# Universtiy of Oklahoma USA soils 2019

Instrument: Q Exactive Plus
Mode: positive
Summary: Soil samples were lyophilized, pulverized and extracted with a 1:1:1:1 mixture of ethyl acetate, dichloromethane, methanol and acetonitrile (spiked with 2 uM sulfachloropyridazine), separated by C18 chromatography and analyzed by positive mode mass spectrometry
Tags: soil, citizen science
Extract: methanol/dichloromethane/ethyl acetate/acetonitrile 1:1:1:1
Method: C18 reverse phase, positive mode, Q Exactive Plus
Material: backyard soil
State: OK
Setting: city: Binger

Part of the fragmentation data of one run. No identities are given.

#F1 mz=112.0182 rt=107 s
56.9655:38, 61.0402:15, 68.0081:17, 70.9424:26, 77.0133:52, 84.0811:8, 86.0185:17, 88.9528:11, 89.0023:100, 98.0076:64

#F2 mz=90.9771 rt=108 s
56.9655:100, 79.0184:14, 88.0236:7

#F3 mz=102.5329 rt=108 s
56.9655:100, 70.0131:11, 79.0184:39, 88.0235:18

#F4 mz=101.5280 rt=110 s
56.9655:100, 70.0131:17, 79.0183:57, 88.0235:20

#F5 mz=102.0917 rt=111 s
56.9655:100, 70.0131:13, 79.0184:47, 88.0235:24

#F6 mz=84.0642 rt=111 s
56.0502:100, 60.9583:27, 72.0284:39, 81.0334:8

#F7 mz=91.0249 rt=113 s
56.9655:100, 79.0184:14, 88.0234:6

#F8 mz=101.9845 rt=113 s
56.9655:100, 70.0131:13, 79.0183:52, 88.0235:26

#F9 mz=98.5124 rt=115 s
56.9655:100, 87.0044:19

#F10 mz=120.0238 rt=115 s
60.9584:6, 60.9871:3, 78.9309:4, 78.9975:23, 92.0497:5, 97.0079:71, 102.0134:6, 102.0917:45, 120.0236:100

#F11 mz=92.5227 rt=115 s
56.9655:4, 60.9583:100, 72.0096:4, 81.0148:14, 90.0199:8

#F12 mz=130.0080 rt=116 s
74.0242:4, 78.9975:20, 84.0448:8, 88.9529:29, 97.0079:100, 106.9634:5, 120.0236:25

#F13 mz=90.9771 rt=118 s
56.9655:100, 70.0132:4, 79.0183:14, 88.0235:7

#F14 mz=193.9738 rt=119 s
58.0658:26, 107.0493:20, 135.0439:100

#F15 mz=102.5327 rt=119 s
56.9655:100, 70.0131:12, 79.0184:47, 88.0235:20

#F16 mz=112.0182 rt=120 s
56.9655:45, 61.0405:14, 68.0081:22, 70.9424:28, 77.0132:79, 86.0183:29, 88.0047:11, 88.9528:6, 89.0023:100, 98.0075:81

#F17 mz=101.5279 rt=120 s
56.9655:100, 70.0131:17, 79.0183:55, 88.0235:18

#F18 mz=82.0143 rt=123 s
56.9655:100, 71.0296:11

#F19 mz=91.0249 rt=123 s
56.9655:100, 79.0183:12, 88.0235:8

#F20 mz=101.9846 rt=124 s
56.9655:100, 70.0131:12, 79.0183:53, 88.0235:24

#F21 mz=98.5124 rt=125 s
56.9655:100, 87.0044:16

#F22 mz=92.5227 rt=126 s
59.9616:4, 60.9583:100, 81.0147:15, 90.0198:7

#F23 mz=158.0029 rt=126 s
56.9654:4, 78.9975:23, 97.0079:66, 98.9756:8, 106.9921:56, 116.9859:9, 125.0025:100, 134.9964:7

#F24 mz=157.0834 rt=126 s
53.9398:8, 56.9655:100, 74.9381:16, 92.9486:6, 97.9916:19, 115.9641:25, 116.0020:10, 126.9555:6, 133.9743:8, 157.0843:6

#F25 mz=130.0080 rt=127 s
60.9871:5, 78.9975:17, 84.0449:8, 88.9530:29, 97.0079:100, 106.9633:5, 120.0236:26

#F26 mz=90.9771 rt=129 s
56.9655:100, 79.0184:13, 88.0234:7

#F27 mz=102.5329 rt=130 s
56.9655:100, 70.0131:11, 79.0184:44, 88.0235:21

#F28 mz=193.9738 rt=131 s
58.0658:25, 107.0493:17, 135.0440:100

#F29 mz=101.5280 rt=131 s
56.9655:100, 70.0131:16, 79.0183:55, 88.0235:18

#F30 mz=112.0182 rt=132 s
56.9655:43, 61.0404:11, 68.0080:19, 70.0657:4, 70.9425:21, 77.0133:60, 86.0183:19, 88.9528:10, 89.0023:100, 98.0075:67

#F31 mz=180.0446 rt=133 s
56.9655:31, 97.9917:8, 116.0020:5, 156.9741:14, 174.9848:100

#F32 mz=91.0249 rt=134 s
56.9655:100, 79.0184:16, 88.0234:9

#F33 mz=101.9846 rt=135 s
56.9655:100, 70.0131:14, 79.0183:53, 88.0235:25

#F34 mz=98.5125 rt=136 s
56.9655:100, 87.0045:14

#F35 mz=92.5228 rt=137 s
60.9584:100, 81.0148:13, 90.0202:7

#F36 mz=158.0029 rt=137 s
78.9975:23, 97.0079:68, 98.9757:7, 106.9922:57, 116.9860:7, 125.0025:100

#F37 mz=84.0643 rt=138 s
56.0502:100, 60.9584:15, 72.0284:17

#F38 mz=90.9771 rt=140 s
56.9655:100, 70.0132:4, 79.0184:13, 88.0236:7

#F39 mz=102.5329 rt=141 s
56.9655:100, 70.0131:12, 79.0184:43, 88.0236:21

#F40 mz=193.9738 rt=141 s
58.0658:24, 107.0494:18, 135.0440:100

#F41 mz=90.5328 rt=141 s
56.9655:100, 79.0184:20, 88.0237:8

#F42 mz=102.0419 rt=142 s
56.9655:100, 70.0132:12, 79.0184:49, 88.0235:23

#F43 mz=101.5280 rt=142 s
56.9655:100, 70.0131:17, 79.0183:56, 88.0235:18

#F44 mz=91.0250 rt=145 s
56.9655:100, 79.0184:12, 88.0237:6

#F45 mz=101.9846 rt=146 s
56.9655:100, 70.0131:15, 79.0183:50, 88.0235:26

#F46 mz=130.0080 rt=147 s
74.0242:4, 78.9975:20, 84.0448:9, 88.9529:26, 97.0079:100, 106.9633:5, 120.0237:28

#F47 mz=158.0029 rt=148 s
78.9975:23, 97.0079:66, 106.9921:58, 125.0025:100, 148.0183:4

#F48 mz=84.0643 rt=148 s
56.0502:100, 60.9584:16, 72.0285:11

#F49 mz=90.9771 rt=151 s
56.9655:100, 79.0184:13

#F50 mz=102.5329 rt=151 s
56.9655:100, 70.0131:10, 79.0183:42, 88.0235:18

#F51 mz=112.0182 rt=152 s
56.9655:38, 61.0403:11, 68.0082:17, 70.9423:14, 77.0133:71, 86.0185:20, 88.9527:4, 89.0023:100, 98.0076:76

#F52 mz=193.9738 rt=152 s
58.0658:25, 107.0493:19, 135.0440:100

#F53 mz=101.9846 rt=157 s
56.9655:100, 70.0131:13, 79.0184:50, 88.0235:25

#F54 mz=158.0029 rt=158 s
78.9975:22, 97.0079:66, 106.9922:55, 125.0025:100, 130.0080:5, 148.0183:5

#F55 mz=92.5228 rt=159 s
60.9584:100, 71.0576:5, 81.0148:16, 90.0202:4

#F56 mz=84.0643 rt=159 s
56.0502:100, 60.9584:12, 72.0284:9

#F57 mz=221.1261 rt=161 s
90.9770:35, 108.0684:9, 156.9741:13, 174.9848:100, 179.9900:7, 185.0820:11, 186.0898:21, 194.1150:6, 198.0008:37, 221.1264:17

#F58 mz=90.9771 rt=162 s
56.9655:100, 70.0132:5, 79.0183:15

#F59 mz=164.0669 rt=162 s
56.9655:4, 81.9453:8, 82.0141:18, 100.0247:100, 116.9660:9, 117.9661:5, 118.0349:24, 123.0404:11, 140.9816:22, 141.0248:64

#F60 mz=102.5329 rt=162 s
56.9655:100, 70.0131:10, 79.0184:40, 88.0235:17

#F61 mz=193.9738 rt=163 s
58.0658:24, 107.0493:16, 135.0441:100

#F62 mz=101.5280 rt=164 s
56.9655:100, 70.0131:18, 79.0183:55, 88.0235:19

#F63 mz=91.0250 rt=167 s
56.9655:100, 79.0183:13, 88.0232:11

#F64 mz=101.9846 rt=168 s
56.9655:100, 70.0131:14, 79.0184:56, 88.0235:25

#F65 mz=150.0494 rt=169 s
80.9931:6, 97.0080:6, 99.0036:42, 104.0087:4, 122.0193:100, 132.0035:23, 145.0350:5

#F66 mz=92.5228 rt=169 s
60.9584:100, 69.5070:23, 71.6647:6, 81.0148:18

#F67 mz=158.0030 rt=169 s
56.9655:4, 78.9975:23, 97.0079:67, 106.9922:60, 120.0236:4, 125.0026:100, 130.0079:5, 148.0185:6

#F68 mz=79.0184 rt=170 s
56.9655:100, 58.5053:5, 63.9984:5, 67.5106:13, 76.5157:4, 79.0219:12

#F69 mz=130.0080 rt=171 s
60.9871:5, 74.0242:5, 78.9975:20, 84.0448:13, 88.9529:28, 97.0079:100, 106.9634:6, 120.0236:31

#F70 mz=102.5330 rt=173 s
56.9655:100, 70.0131:9, 79.0184:39, 88.0235:19

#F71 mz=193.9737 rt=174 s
58.0658:25, 107.0493:18, 135.0439:100

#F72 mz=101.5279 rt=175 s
56.9655:100, 70.0131:18, 79.0183:55, 88.0235:16

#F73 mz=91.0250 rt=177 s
56.9655:100, 79.0183:12

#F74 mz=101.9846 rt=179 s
56.9655:100, 70.0131:13, 79.0184:49, 88.0235:25

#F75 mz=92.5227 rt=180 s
52.5200:5, 52.5254:5, 60.2731:6, 60.9584:100, 63.5751:5, 69.5069:12, 71.6629:8, 78.5122:7, 81.0149:14

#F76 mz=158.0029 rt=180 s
56.9655:5, 78.9975:23, 97.0079:68, 106.9921:56, 120.0235:4, 125.0025:100, 130.0079:6, 148.0184:7

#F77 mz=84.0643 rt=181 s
56.0502:100, 60.9583:4

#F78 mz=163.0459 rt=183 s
56.9655:7, 80.9455:32, 84.9602:13, 98.9558:11, 116.9663:58, 122.0192:7, 138.0340:8, 139.9821:95, 140.0297:100, 163.0458:49

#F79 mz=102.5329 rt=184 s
56.9655:100, 70.0131:13, 79.0184:44, 88.0235:18

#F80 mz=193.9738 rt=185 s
58.0658:26, 107.0493:17, 135.0440:100

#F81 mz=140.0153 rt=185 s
56.9654:21, 74.0969:100, 80.9455:9, 114.0888:8, 116.9658:28

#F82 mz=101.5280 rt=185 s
56.9655:100, 70.0131:18, 79.0183:54, 88.0235:17

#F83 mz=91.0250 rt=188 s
50.0749:4, 56.9655:100, 79.0184:6, 88.0236:6

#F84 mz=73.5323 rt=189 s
50.8938:7, 55.0551:11, 56.0502:100, 57.0343:36, 69.7528:8

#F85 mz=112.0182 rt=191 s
56.9655:44, 61.0403:19, 68.0081:35, 70.9424:6, 71.0307:7, 77.0133:100, 86.0184:32, 89.0024:99, 97.0097:6, 98.0076:55

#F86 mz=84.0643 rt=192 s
56.0502:100

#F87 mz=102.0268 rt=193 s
56.9655:100, 70.0131:14, 79.0184:49, 88.0235:23

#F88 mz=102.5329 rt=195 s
56.9655:100, 70.0131:11, 79.0184:38, 88.0235:20

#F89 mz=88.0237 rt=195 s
60.0452:11, 70.0657:100, 71.0132:53, 71.0862:5

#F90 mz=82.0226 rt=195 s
56.9655:100

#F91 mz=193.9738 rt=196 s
58.0658:26, 107.0493:18, 135.0440:100

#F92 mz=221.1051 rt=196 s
90.9770:36, 156.9740:12, 174.9847:100, 179.9899:9, 198.0007:47

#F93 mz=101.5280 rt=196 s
56.9655:100, 70.0131:18, 79.0183:55, 88.0235:17

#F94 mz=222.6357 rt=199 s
72.0813:100, 158.9696:7, 176.9804:100, 181.9856:7, 189.0796:5, 193.1222:7, 194.9910:14, 199.9964:71, 211.1278:7, 212.0955:10

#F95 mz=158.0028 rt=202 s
56.9654:5, 78.9975:24, 97.0079:67, 106.9921:62, 120.0240:4, 125.0025:100, 130.0077:7, 148.0185:9

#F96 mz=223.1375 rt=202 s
72.0813:100, 73.0846:5, 158.9697:6, 176.9804:91, 181.9857:7, 193.1223:5, 194.9910:12, 199.9964:61, 211.1276:6, 212.0954:11

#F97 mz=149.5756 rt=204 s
80.9932:5, 97.0078:6, 99.0035:36, 105.0336:10, 121.0285:4, 122.0193:100, 132.0035:23, 145.0353:7

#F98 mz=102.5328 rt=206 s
56.9655:100, 70.0132:12, 79.0184:40, 88.0235:17

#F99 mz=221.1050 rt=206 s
72.0812:4, 90.9770:31, 156.9742:14, 174.9847:100, 179.9901:8, 198.0008:44, 221.1030:6

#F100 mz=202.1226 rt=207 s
56.9654:9, 72.0813:100, 84.9603:8, 167.9664:4, 176.9810:4, 178.9767:36, 193.1219:7, 196.9881:4

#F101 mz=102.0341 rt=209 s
56.9655:100, 70.0131:12, 79.0183:50, 88.0235:27

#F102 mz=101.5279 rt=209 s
56.0583:5, 56.9655:100, 70.0131:17, 79.0183:53, 84.0529:4, 88.0235:19

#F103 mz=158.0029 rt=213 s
56.9655:4, 78.9975:22, 97.0079:63, 106.9921:58, 120.0237:5, 125.0025:100, 130.0077:7, 148.0183:9

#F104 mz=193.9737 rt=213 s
56.9655:5, 58.0658:29, 107.0493:21, 135.0440:100

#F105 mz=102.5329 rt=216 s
56.9655:100, 70.0130:7, 79.0184:35, 88.0236:17

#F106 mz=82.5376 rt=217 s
53.0392:8, 55.0549:100, 56.9655:24, 71.0296:27

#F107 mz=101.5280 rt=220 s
56.9654:100, 70.0131:18, 79.0183:54, 88.0235:17

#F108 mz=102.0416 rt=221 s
56.9655:100, 70.0131:13, 79.0183:53, 88.0235:24

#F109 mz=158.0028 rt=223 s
56.9654:6, 78.9975:23, 97.0079:67, 106.9921:56, 120.0234:5, 125.0025:100, 130.0080:10, 148.0183:8

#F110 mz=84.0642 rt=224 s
56.0502:100, 57.0705:16

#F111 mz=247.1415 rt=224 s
124.0870:93, 148.0869:4, 191.9414:10, 206.1348:8, 220.1306:27, 247.1415:100

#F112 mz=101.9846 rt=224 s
56.9655:100, 70.0130:14, 79.0183:53, 88.0235:25

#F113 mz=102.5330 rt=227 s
56.9655:100, 70.0131:12, 79.0184:38, 88.0235:20

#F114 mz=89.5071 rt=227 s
61.0290:100, 72.0447:8, 72.0813:98, 87.0044:6

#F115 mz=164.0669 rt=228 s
82.0142:17, 100.0246:100, 118.0348:25, 123.0402:13, 140.0297:7, 140.9825:11, 141.0247:35

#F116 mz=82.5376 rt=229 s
55.0550:100, 56.9655:61, 71.0297:59

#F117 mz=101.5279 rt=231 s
56.9655:100, 70.0131:18, 79.0183:52, 88.0235:16

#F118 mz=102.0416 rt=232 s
56.9655:100, 70.0132:14, 79.0184:50, 88.0236:22
